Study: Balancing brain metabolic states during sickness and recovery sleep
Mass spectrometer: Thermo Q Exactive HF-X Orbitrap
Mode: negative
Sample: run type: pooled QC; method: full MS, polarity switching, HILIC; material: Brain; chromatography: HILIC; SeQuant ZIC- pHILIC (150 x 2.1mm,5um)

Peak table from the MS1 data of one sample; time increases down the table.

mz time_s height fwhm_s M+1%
145.0471 538 1.8e6 4 -
145.0768 538 7.9e5 9 -
969.1867 538 7.6e5 9 35
160.0072 538 7.6e5 10 -
227.0437 538 5.6e5 6 -
174.8986 538 5.0e5 26 -
145.0559 538 3.9e5 10 -
109.0405 538 3.9e5 11 -
482.0403 538 3.5e5 9 -
185.0565 538 3.3e5 9 -
76.7715 538 3.1e5 10 -
101.0606 540 4.1e6 16 -
129.0919 540 2.7e6 37 -
291.1309 540 1.3e6 6 -
121.0405 540 9.7e5 17 -
306.0355 540 8.2e5 12 23
808.1714 540 5.7e5 4 -
107.0249 540 5.6e5 7 -
635.1423 540 5.0e5 9 -
306.0454 540 4.4e5 10 -
306.1069 540 3.6e5 10 -
145.5719 540 3.1e5 10 -
146.0310 541 2.0e6 4 -
101.0719 541 1.1e6 8 -
125.0355 541 7.7e5 10 -
167.0437 541 4.5e5 7 -
281.0448 541 3.3e5 8 -
410.0500 541 3.2e5 9 -
174.9564 542 3.3e6 11 -
328.0582 542 1.5e6 16 -
131.0460 543 2.6e6 9 -
487.1779 543 1.6e6 7 -
146.0350 543 1.3e6 4 -
144.0666 543 8.1e5 9 -
172.9006 543 5.7e5 25 -
263.0089 544 1.0e6 9 -
131.0007 544 7.3e5 7 -
102.0639 544 4.4e5 9 -
348.0343 544 4.4e5 7 -
115.0035 544 4.0e5 8 -
293.0988 545 1.7e6 9 -
349.0185 545 1.1e6 8 -
145.5329 545 9.6e5 7 -
146.5611 545 8.7e5 7 -
245.9709 545 5.6e5 8 -
128.0322 545 5.5e5 7 -
128.0231 545 5.2e5 11 -
116.9283 545 4.4e5 19 -
105.9358 545 3.0e5 17 -
147.0427 546 3.2e6 9 7
315.0808 546 2.3e6 9 -
231.0620 546 1.4e6 9 -
365.1350 546 6.7e5 11 -
100.0403 546 4.7e5 10 -
139.0228 546 3.6e5 20 -
94.9900 546 3.2e5 19 -
219.9759 546 3.0e5 6 -
175.0246 547 2.9e6 10 -
89.0243 547 1.3e6 36 -
357.1334 547 6.2e5 8 -
71.0137 547 5.3e5 13 -
107.0663 547 4.9e5 8 -
250.0193 547 4.8e5 7 -
134.0490 547 3.7e5 10 -
301.9656 547 3.2e5 8 -
103.0529 547 3.1e5 9 -
132.0299 547 3.0e5 8 -
129.0322 547 3.0e5 11 -
168.0276 548 7.8e5 10 -
327.9967 548 3.2e5 8 -
175.0438 550 2.3e6 3 -
329.1117 550 1.2e6 7 -
261.0726 550 1.1e6 7 -
250.0096 550 7.6e5 7 -
251.9733 550 4.0e5 6 -
388.0582 551 7.6e5 7 -
236.9291 551 6.8e5 6 -
254.6976 551 5.9e5 8 -
411.0936 551 5.6e5 6 -
292.0624 551 5.2e5 11 -
501.0683 551 5.0e5 7 -
204.0511 551 5.0e5 8 -
207.0144 551 3.7e5 12 -
321.1300 551 3.5e5 7 -
766.1084 551 3.4e5 6 -
121.0293 552 4.1e6 23 -
158.9518 552 3.9e6 9 -
93.0345 552 3.9e6 16 -
152.0116 552 1.5e6 4 -
184.9384 552 7.7e5 8 -
382.5500 552 5.8e5 7 -
343.0568 552 4.7e5 8 -
159.9514 552 3.1e5 7 -
222.9233 553 4.0e6 10 -
143.1076 553 3.4e6 39 -
87.0450 553 3.3e6 32 -
264.0406 553 3.0e6 8 -
346.0225 553 6.7e5 8 -
105.0555 553 6.3e5 125 -
98.0246 553 5.8e5 69 -
